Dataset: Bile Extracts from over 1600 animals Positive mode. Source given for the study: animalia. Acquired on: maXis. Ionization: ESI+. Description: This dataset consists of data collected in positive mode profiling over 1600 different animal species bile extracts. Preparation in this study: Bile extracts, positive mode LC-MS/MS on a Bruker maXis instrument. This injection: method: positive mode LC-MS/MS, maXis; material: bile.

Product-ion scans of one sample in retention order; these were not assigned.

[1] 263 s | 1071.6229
```
462.2655 <999>
480.2749 <499>
538.2805 <492>
560.2585 <289>
539.2864 <222>
498.2851 <209>
463.2682 <204>
337.2535 <191>
502.2923 <170>
520.3024 <168>
500.2094 <148>
481.2791 <146>
499.2902 <119>
554.2475 <117>
504.3173 <103>
501.2133 <97>
464.2687 <95>
521.2869 <88>
503.2930 <85>
516.2996 <78>
555.2477 <74>
538.3479 <69>
464.2355 <64>
1051.5443 <60>
503.2432 <53>
482.2961 <52>
539.2064 <49>
126.0224 <48>
```

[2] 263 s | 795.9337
```
462.2635 <999>
538.2781 <696>
480.2749 <563>
498.2939 <461>
463.2687 <371>
498.2614 <240>
337.2517 <239>
539.2698 <230>
520.2723 <225>
481.2791 <196>
464.2668 <154>
560.2498 <132>
521.2853 <122>
504.3242 <112>
516.3018 <104>
540.2803 <100>
499.2881 <97>
482.2737 <93>
540.2487 <88>
538.2139 <87>
500.2207 <83>
538.1230 <78>
395.2468 <77>
560.1713 <76>
227.1414 <72>
520.2183 <68>
555.2825 <66>
337.1939 <65>
```

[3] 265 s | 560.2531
```
165.0925 <999>
148.0056 <877>
245.0491 <795>
159.1190 <694>
504.3098 <497>
250.1187 <491>
241.1961 <389>
253.2019 <341>
337.2512 <315>
171.1208 <312>
161.1332 <291>
379.3056 <261>
157.1043 <259>
554.2557 <254>
255.2178 <253>
208.0618 <229>
462.2709 <221>
557.2532 <216>
254.1947 <212>
436.2916 <209>
121.1040 <204>
149.1374 <196>
506.3010 <196>
147.1184 <195>
133.0992 <187>
126.0216 <185>
522.2960 <183>
505.2711 <182>
```

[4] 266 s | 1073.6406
```
462.2657 <999>
480.2773 <507>
463.2630 <247>
481.2798 <180>
498.2866 <176>
538.2790 <166>
337.2538 <150>
504.3125 <131>
560.2682 <106>
464.2617 <89>
516.3062 <70>
499.2697 <65>
522.3317 <63>
520.2657 <62>
539.2923 <57>
561.2625 <46>
126.0239 <44>
338.2483 <42>
505.3086 <41>
502.2563 <40>
502.2970 <40>
539.2487 <36>
554.2508 <36>
538.2169 <33>
480.1724 <32>
540.2456 <31>
482.2717 <31>
523.3307 <29>
```

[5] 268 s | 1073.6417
```
462.2658 <999>
480.2703 <413>
463.2728 <289>
538.2794 <235>
498.2926 <224>
504.3095 <156>
337.2539 <153>
560.2675 <140>
522.3217 <133>
516.2962 <126>
481.2655 <97>
464.2711 <87>
539.2815 <80>
502.3004 <77>
499.2869 <72>
520.2887 <65>
505.3172 <55>
520.2689 <50>
523.3357 <48>
482.2823 <47>
126.0214 <47>
561.2593 <46>
522.2742 <46>
521.2643 <41>
319.2464 <39>
338.2596 <35>
521.3005 <35>
498.2132 <33>
```

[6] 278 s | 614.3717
```
162.0243 <999>
381.3186 <350>
612.2773 <296>
253.1917 <222>
271.2074 <218>
399.3268 <199>
159.0847 <175>
130.0459 <168>
180.0316 <167>
382.3198 <159>
431.2929 <146>
413.2842 <138>
138.0232 <135>
561.3253 <128>
594.2814 <123>
161.1316 <121>
213.1625 <121>
251.1806 <121>
201.1654 <114>
109.1002 <111>
255.1940 <104>
382.2859 <103>
327.2472 <102>
578.2823 <101>
189.1642 <100>
611.2856 <98>
518.2745 <96>
255.2144 <94>
```

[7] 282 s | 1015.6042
```
462.2657 <999>
464.2795 <950>
465.2857 <340>
480.2752 <312>
482.2942 <294>
463.2734 <266>
522.2861 <254>
498.2856 <210>
337.2549 <167>
504.2711 <150>
466.2832 <129>
481.2866 <110>
523.2898 <104>
500.2994 <80>
499.2926 <78>
486.2682 <69>
516.2895 <65>
464.1700 <50>
538.2701 <49>
338.2508 <48>
339.2619 <45>
505.2857 <44>
524.2805 <43>
466.2292 <40>
482.2266 <37>
483.2879 <36>
478.2413 <33>
520.2740 <32>
```

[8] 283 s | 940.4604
```
464.2831 <999>
465.2867 <329>
339.2453 <107>
482.2884 <101>
201.1637 <99>
466.2828 <95>
383.2702 <73>
544.2833 <72>
354.1752 <61>
486.2707 <54>
126.0257 <48>
337.2369 <46>
426.3084 <45>
302.1046 <45>
342.1707 <44>
208.0665 <43>
276.1426 <43>
463.1727 <43>
301.1097 <41>
302.1449 <41>
462.2666 <40>
480.3359 <38>
208.0435 <37>
189.1705 <36>
344.2015 <35>
502.3195 <35>
523.2844 <35>
197.0770 <34>
```

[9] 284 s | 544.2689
```
544.2689 <999>
542.2374 <76>
121.1021 <72>
147.9944 <70>
201.1572 <69>
526.2648 <65>
199.1396 <62>
309.2184 <55>
541.2438 <55>
381.2985 <52>
169.1006 <51>
236.0855 <48>
542.1989 <48>
227.1834 <45>
413.3105 <45>
214.1675 <42>
126.0197 <42>
228.1877 <40>
255.2047 <40>
253.1897 <39>
215.1755 <39>
322.2566 <39>
186.1036 <37>
153.0582 <37>
251.1789 <37>
279.2081 <37>
271.2136 <36>
489.2972 <36>
```

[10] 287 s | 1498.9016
```
500.3019 <999>
464.2841 <440>
501.3080 <431>
999.6055 <411>
482.2970 <375>
1000.6167 <288>
502.2986 <136>
1001.6066 <116>
465.2910 <107>
482.2162 <92>
483.2970 <91>
1001.5494 <86>
1002.6006 <50>
464.1983 <43>
522.2975 <40>
523.2867 <39>
503.3049 <38>
484.2897 <37>
500.1833 <36>
544.2703 <35>
522.2631 <33>
466.2859 <32>
1022.5718 <29>
999.4435 <27>
485.3017 <25>
500.1396 <24>
466.2067 <23>
544.2128 <23>
```

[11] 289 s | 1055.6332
```
502.2987 <999>
520.3093 <481>
538.3181 <422>
503.3031 <338>
556.3319 <334>
521.3088 <169>
539.3242 <147>
464.2848 <141>
557.3367 <125>
504.2963 <113>
377.2838 <81>
522.3032 <68>
540.3185 <52>
349.2924 <51>
267.2074 <35>
578.3162 <34>
482.2883 <33>
500.3010 <33>
462.2704 <30>
465.2831 <29>
378.2878 <29>
558.3382 <24>
522.2444 <21>
```

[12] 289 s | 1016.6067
```
464.2812 <999>
465.2857 <338>
462.2647 <236>
482.2917 <152>
500.3048 <113>
463.2641 <113>
480.2765 <107>
464.2051 <99>
502.2974 <78>
466.2792 <71>
498.2932 <70>
483.2915 <66>
500.2456 <46>
337.2419 <41>
481.2811 <41>
516.2917 <40>
501.3146 <32>
503.3040 <31>
383.3285 <29>
339.2628 <29>
522.2825 <27>
484.2845 <26>
538.2568 <24>
486.2762 <23>
520.3079 <23>
522.2540 <22>
```
